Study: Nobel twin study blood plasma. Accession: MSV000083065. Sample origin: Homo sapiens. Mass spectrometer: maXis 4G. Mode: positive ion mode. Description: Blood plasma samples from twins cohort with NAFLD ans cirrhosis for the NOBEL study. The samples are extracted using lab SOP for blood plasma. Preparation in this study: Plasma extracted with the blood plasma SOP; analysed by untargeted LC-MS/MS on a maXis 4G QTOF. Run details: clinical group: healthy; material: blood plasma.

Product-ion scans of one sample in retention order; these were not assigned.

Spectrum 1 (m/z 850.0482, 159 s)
mass | 807.996 | 850.051 | 809.015 | 810.016 | 457.348 | 667.028 | 746.952 | 234.980 | 307.084 | 127.034
Abund | 100 | 26 | 16 | 13 | 12 | 11 | 11 | 10 | 10 | 10

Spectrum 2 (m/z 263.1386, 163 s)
mass | 263.140 | 245.087 | 247.098 | 202.112 | 252.067 | 192.945 | 120.084 | 226.087 | 194.989 | 246.149
Abund | 100 | 19 | 15 | 11 | 11 | 11 | 9 | 9 | 8 | 8

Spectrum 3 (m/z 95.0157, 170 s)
mass | 95.017 | 93.013
Abund | 100 | 8

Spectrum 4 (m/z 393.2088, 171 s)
mass | 393.213 | 123.116 | 349.109 | 282.024 | 286.152 | 311.059 | 329.166 | 211.095 | 310.068 | 139.878
Abund | 100 | 14 | 8 | 7 | 7 | 7 | 6 | 6 | 6 | 6

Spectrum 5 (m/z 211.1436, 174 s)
mass | 211.145 | 126.999 | 84.957 | 194.123 | 162.007 | 168.949 | 79.056 | 164.076 | 183.145 | 195.088
Abund | 100 | 16 | 11 | 8 | 7 | 6 | 6 | 6 | 6 | 6

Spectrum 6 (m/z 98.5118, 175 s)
mass | 87.003 | 82.997 | 94.029 | 79.983 | 96.012
Abund | 100 | 39 | 14 | 14 | 12

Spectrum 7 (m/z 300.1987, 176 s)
mass | 193.139 | 300.199 | 202.107 | 216.125 | 102.090 | 123.115 | 159.065 | 81.070 | 145.052 | 82.070
Abund | 100 | 82 | 31 | 20 | 18 | 14 | 11 | 9 | 6 | 4

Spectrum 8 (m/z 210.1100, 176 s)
mass | 210.111 | 183.153 | 117.033 | 151.935 | 159.052 | 154.072 | 149.116 | 83.020 | 150.981 | 192.000
Abund | 100 | 17 | 13 | 13 | 13 | 11 | 10 | 9 | 9 | 8

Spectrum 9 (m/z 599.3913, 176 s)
mass | 599.393 | 216.121 | 244.087 | 449.050 | 520.355 | 324.231 | 471.505 | 287.113 | 490.141 | 597.266
Abund | 100 | 34 | 21 | 20 | 18 | 16 | 16 | 15 | 14 | 14

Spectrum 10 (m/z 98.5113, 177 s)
mass | 87.005 | 96.007 | 80.996 | 77.999 | 79.047 | 96.866
Abund | 100 | 22 | 16 | 12 | 12 | 5

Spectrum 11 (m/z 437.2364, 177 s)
mass | 437.235 | 394.243 | 300.919 | 193.001 | 151.114 | 225.043 | 111.075 | 220.082 | 263.020 | 103.054
Abund | 100 | 15 | 13 | 10 | 10 | 10 | 9 | 9 | 9 | 9

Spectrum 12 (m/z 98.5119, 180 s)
mass | 96.008 | 87.005 | 86.005 | 85.030 | 77.999 | 78.998
Abund | 100 | 73 | 32 | 19 | 15 | 14

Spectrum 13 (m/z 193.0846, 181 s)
mass | 193.081 | 135.044 | 131.999 | 149.943 | 151.098 | 152.965 | 137.129 | 134.946 | 150.009 | 126.999
Abund | 100 | 82 | 22 | 22 | 21 | 19 | 17 | 14 | 14 | 14

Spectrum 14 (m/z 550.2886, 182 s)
mass | 550.286 | 133.963 | 526.985 | 110.071 | 484.752 | 158.097 | 384.261 | 324.152 | 111.073 | 527.495
Abund | 100 | 44 | 43 | 36 | 35 | 31 | 26 | 26 | 25 | 25

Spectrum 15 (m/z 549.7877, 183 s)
mass | 549.787 | 526.978 | 110.071 | 235.142 | 530.040 | 312.968 | 547.710 | 316.122 | 525.834 | 451.481
Abund | 100 | 29 | 26 | 22 | 22 | 21 | 21 | 21 | 20 | 19

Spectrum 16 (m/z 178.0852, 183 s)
mass | 132.082 | 178.085 | 121.028 | 142.055 | 119.060 | 127.017 | 115.049 | 119.045 | 119.946 | 158.961
Abund | 100 | 28 | 17 | 15 | 14 | 13 | 12 | 12 | 12 | 11

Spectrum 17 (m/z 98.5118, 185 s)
mass | 96.009 | 87.003 | 79.017 | 88.004
Abund | 100 | 78 | 16 | 11

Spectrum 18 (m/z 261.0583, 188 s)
mass | 85.028 | 261.058 | 201.106 | 197.061 | 201.120 | 217.008 | 203.177 | 219.023 | 181.984 | 178.084
Abund | 100 | 24 | 16 | 16 | 14 | 14 | 13 | 12 | 11 | 11

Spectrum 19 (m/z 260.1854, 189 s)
mass | 260.187 | 85.028 | 197.060 | 201.114 | 236.000 | 86.032 | 145.103 | 128.951 | 122.026 | 210.108
Abund | 100 | 69 | 22 | 12 | 7 | 5 | 5 | 5 | 4 | 4

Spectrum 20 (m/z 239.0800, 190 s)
mass | 127.077 | 175.081 | 85.066 | 120.078 | 143.053 | 197.025 | 120.943 | 180.115 | 192.029 | 115.056
Abund | 100 | 93 | 51 | 32 | 27 | 27 | 24 | 24 | 20 | 20

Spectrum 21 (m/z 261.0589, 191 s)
mass | 261.058 | 197.061 | 198.065 | 118.948 | 198.087 | 176.994 | 183.046 | 102.089 | 130.968 | 131.017
Abund | 100 | 73 | 15 | 11 | 9 | 9 | 9 | 9 | 8 | 8

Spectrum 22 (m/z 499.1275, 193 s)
mass | 261.058 | 262.063 | 197.059 | 263.056 | 86.098 | 263.079 | 224.090 | 176.070 | 413.012 | 240.074
Abund | 100 | 16 | 12 | 5 | 4 | 4 | 3 | 3 | 3 | 3

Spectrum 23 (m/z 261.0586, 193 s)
mass | 261.059 | 197.062 | 198.064 | 96.018 | 201.190 | 232.030 | 139.039 | 199.057 | 119.087 | 104.997
Abund | 100 | 61 | 11 | 3 | 3 | 3 | 2 | 2 | 2 | 2

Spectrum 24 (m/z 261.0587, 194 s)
mass | 261.059 | 197.062 | 198.055 | 216.019 | 250.977 | 96.018 | 219.088 | 245.204 | 123.113 | 215.065
Abund | 100 | 56 | 5 | 3 | 3 | 3 | 3 | 2 | 2 | 2

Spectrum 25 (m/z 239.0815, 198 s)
mass | 127.075 | 179.070 | 175.078 | 193.086 | 143.052 | 207.052 | 85.064 | 221.081 | 194.089 | 95.049
Abund | 100 | 53 | 50 | 48 | 40 | 34 | 30 | 21 | 18 | 12

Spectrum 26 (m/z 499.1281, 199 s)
mass | 261.059 | 262.063 | 263.056 | 197.062 | 241.082 | 203.054 | 306.125 | 497.573 | 93.074 | 409.068
Abund | 100 | 13 | 12 | 6 | 5 | 4 | 4 | 3 | 3 | 3

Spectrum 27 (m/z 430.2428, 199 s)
mass | 430.246 | 216.119 | 123.117 | 233.046 | 415.073 | 159.064 | 298.180 | 313.074 | 217.002 | 217.127
Abund | 100 | 46 | 33 | 14 | 12 | 11 | 11 | 10 | 10 | 9

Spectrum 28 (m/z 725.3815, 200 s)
mass | 725.392 | 173.126 | 233.049 | 659.824 | 468.138 | 394.722 | 579.091 | 470.233 | 609.037 | 534.267
Abund | 100 | 51 | 41 | 37 | 34 | 34 | 34 | 32 | 30 | 29

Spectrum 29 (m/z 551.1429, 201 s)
mass | 251.058 | 269.064 | 233.044 | 515.125 | 313.066 | 533.135 | 252.067 | 325.108 | 187.037 | 205.053
Abund | 100 | 92 | 72 | 53 | 37 | 37 | 22 | 22 | 21 | 21

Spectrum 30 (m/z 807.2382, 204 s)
mass | 233.048 | 533.133 | 251.058 | 551.149 | 313.062 | 269.070 | 515.121 | 534.142 | 552.150 | 301.076
Abund | 100 | 93 | 70 | 53 | 51 | 50 | 37 | 28 | 16 | 14

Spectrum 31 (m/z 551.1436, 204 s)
mass | 233.050 | 251.061 | 533.139 | 515.125 | 269.073 | 471.133 | 295.047 | 313.061 | 534.129 | 175.074
Abund | 100 | 95 | 86 | 84 | 49 | 41 | 30 | 27 | 24 | 24

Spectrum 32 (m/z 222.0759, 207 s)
mass | 222.077 | 121.027 | 105.067 | 98.977 | 137.094 | 193.027 | 145.064 | 178.074 | 210.081 | 193.987
Abund | 100 | 29 | 21 | 17 | 17 | 16 | 16 | 15 | 15 | 14

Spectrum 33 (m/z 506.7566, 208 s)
mass | 506.761 | 130.047 | 86.099 | 130.106 | 433.760 | 102.053 | 247.082 | 481.579 | 502.258 | 104.055
Abund | 100 | 59 | 31 | 31 | 23 | 21 | 20 | 19 | 19 | 18

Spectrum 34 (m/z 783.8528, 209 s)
mass | 783.848 | 129.099 | 227.120 | 213.085 | 252.876 | 578.972 | 84.080 | 275.031 | 637.029 | 170.014
Abund | 100 | 69 | 35 | 34 | 25 | 24 | 24 | 23 | 23 | 23

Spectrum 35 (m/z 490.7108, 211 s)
mass | 490.713 | 170.057 | 434.167 | 142.050 | 86.098 | 110.073 | 202.104 | 434.677 | 452.257 | 476.171
Abund | 100 | 16 | 15 | 14 | 11 | 11 | 9 | 8 | 7 | 7

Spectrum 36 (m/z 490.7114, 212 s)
mass | 490.711 | 434.163 | 313.167 | 110.070 | 328.921 | 175.079 | 201.043 | 410.679 | 215.021 | 263.134
Abund | 100 | 19 | 17 | 17 | 13 | 13 | 13 | 13 | 13 | 12

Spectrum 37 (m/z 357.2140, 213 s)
mass | 250.154 | 357.216 | 159.065 | 123.116 | 202.106 | 143.094 | 216.116 | 291.202 | 245.162 | 352.996
Abund | 100 | 47 | 20 | 15 | 14 | 13 | 12 | 7 | 6 | 6

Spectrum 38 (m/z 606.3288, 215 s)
mass | 606.330 | 484.238 | 173.131 | 407.249 | 245.186 | 541.285 | 226.107 | 540.786 | 243.201 | 397.207
Abund | 100 | 22 | 17 | 14 | 12 | 9 | 8 | 8 | 8 | 8

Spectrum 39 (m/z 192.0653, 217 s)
mass | 192.067 | 146.058 | 174.052 | 94.064 | 132.047 | 133.012 | 129.040 | 135.047 | 169.035 | 166.013
Abund | 100 | 87 | 46 | 33 | 29 | 28 | 20 | 19 | 18 | 18

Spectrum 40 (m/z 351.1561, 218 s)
mass | 351.159 | 330.941 | 247.091 | 95.051 | 299.051 | 332.120 | 153.024 | 145.012 | 101.022 | 140.973
Abund | 100 | 28 | 25 | 22 | 21 | 20 | 20 | 19 | 19 | 18

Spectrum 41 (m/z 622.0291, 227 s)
mass | 622.031 | 540.006 | 393.967 | 455.983 | 269.940 | 477.987 | 243.942 | 475.994 | 267.952 | 558.020
Abund | 100 | 17 | 5 | 5 | 4 | 4 | 4 | 4 | 4 | 3

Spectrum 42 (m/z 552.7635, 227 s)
mass | 86.095 | 132.102 | 478.705 | 159.096 | 173.135 | 487.223 | 343.720 | 430.662 | 422.661 | 547.884
Abund | 100 | 66 | 42 | 33 | 29 | 28 | 28 | 25 | 24 | 23

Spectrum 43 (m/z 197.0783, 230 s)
mass | 197.081 | 115.955 | 181.124 | 133.968 | 120.051 | 137.078 | 172.978 | 84.938 | 185.978 | 177.039
Abund | 100 | 34 | 23 | 14 | 13 | 12 | 12 | 11 | 11 | 10

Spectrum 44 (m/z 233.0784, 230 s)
mass | 233.080 | 107.059 | 84.960 | 163.941 | 169.125 | 210.931 | 201.083 | 208.971 | 216.130 | 154.045
Abund | 100 | 18 | 17 | 17 | 13 | 13 | 12 | 12 | 12 | 11

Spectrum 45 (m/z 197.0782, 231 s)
mass | 197.080 | 98.061 | 139.941 | 150.020 | 156.009 | 98.953 | 109.098 | 132.001 | 88.954 | 143.033
Abund | 100 | 11 | 9 | 9 | 9 | 9 | 9 | 9 | 7 | 7

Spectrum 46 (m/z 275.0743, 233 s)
mass | 275.075 | 232.178 | 149.016 | 135.946 | 168.997 | 193.063 | 239.095 | 250.997 | 176.983 | 111.056
Abund | 100 | 43 | 28 | 25 | 24 | 20 | 20 | 20 | 20 | 19

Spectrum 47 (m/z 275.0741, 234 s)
mass | 275.072 | 211.074 | 255.107 | 181.056 | 199.030 | 109.080 | 93.075 | 179.069 | 254.053 | 255.066
Abund | 100 | 25 | 10 | 10 | 10 | 9 | 9 | 9 | 9 | 9

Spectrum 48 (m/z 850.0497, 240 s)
mass | 808.005 | 850.045 | 809.001 | 159.115 | 337.032 | 627.509 | 438.083 | 221.170 | 451.146 | 729.811
Abund | 100 | 27 | 21 | 20 | 18 | 17 | 15 | 15 | 15 | 14

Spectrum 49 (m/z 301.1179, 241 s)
mass | 255.110 | 299.143 | 241.093 | 283.100 | 198.079 | 81.069 | 118.065 | 299.198 | 284.108 | 156.105
Abund | 100 | 89 | 43 | 42 | 35 | 30 | 28 | 26 | 23 | 22

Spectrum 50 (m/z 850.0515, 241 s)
mass | 808.011 | 324.927 | 619.068 | 675.972 | 628.451 | 386.963 | 110.073 | 211.093 | 327.961 | 523.047
Abund | 100 | 20 | 17 | 17 | 17 | 16 | 15 | 15 | 15 | 15

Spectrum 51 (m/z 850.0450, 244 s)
mass | 808.009 | 227.925 | 392.100 | 790.753 | 837.422 | 672.904 | 446.183 | 633.127 | 774.623 | 297.191
Abund | 100 | 26 | 21 | 20 | 18 | 18 | 18 | 17 | 17 | 17

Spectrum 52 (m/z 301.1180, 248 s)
mass | 255.116 | 283.109 | 241.098 | 301.121 | 211.084 | 227.116 | 242.098 | 226.077 | 206.086 | 267.027
Abund | 100 | 89 | 77 | 50 | 41 | 33 | 33 | 33 | 25 | 23

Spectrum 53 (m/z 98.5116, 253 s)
mass | 87.003 | 96.008 | 83.085 | 97.011
Abund | 100 | 49 | 16 | 11

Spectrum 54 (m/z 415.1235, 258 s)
mass | 181.086 | 351.109 | 355.099 | 223.104 | 415.129 | 182.087 | 153.061 | 356.113 | 199.107 | 309.098
Abund | 100 | 44 | 35 | 23 | 21 | 20 | 14 | 12 | 10 | 10

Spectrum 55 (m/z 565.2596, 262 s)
mass | 565.260 | 389.230 | 211.064 | 428.513 | 221.137 | 334.277 | 291.093 | 243.147 | 549.589 | 211.145
Abund | 100 | 68 | 17 | 15 | 14 | 14 | 13 | 12 | 12 | 12

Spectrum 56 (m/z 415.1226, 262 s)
mass | 299.138 | 181.087 | 223.095 | 300.140 | 355.097 | 397.107 | 271.148 | 257.125 | 266.983 | 343.155
Abund | 100 | 89 | 46 | 36 | 26 | 19 | 17 | 13 | 13 | 12

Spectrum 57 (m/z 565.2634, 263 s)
mass | 565.266 | 389.232 | 344.185 | 335.213 | 563.311 | 199.140 | 455.256 | 513.995 | 135.081 | 276.019
Abund | 100 | 65 | 17 | 13 | 12 | 11 | 10 | 10 | 10 | 9

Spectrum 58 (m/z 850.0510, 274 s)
mass | 807.999 | 850.043 | 809.025 | 275.186 | 581.480 | 848.112 | 243.123 | 154.995 | 359.937 | 511.561
Abund | 100 | 34 | 32 | 15 | 15 | 13 | 13 | 12 | 12 | 12

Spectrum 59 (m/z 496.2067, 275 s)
mass | 303.131 | 354.279 | 273.226 | 243.112 | 214.086 | 305.149 | 374.990 | 284.118 | 244.120 | 372.297
Abund | 100 | 52 | 32 | 30 | 28 | 26 | 25 | 24 | 22 | 20

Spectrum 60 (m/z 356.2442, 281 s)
mass | 356.246 | 153.128 | 337.160 | 196.174 | 257.152 | 305.198 | 316.156 | 135.124 | 287.111 | 340.194
Abund | 100 | 16 | 13 | 11 | 11 | 9 | 9 | 9 | 8 | 8
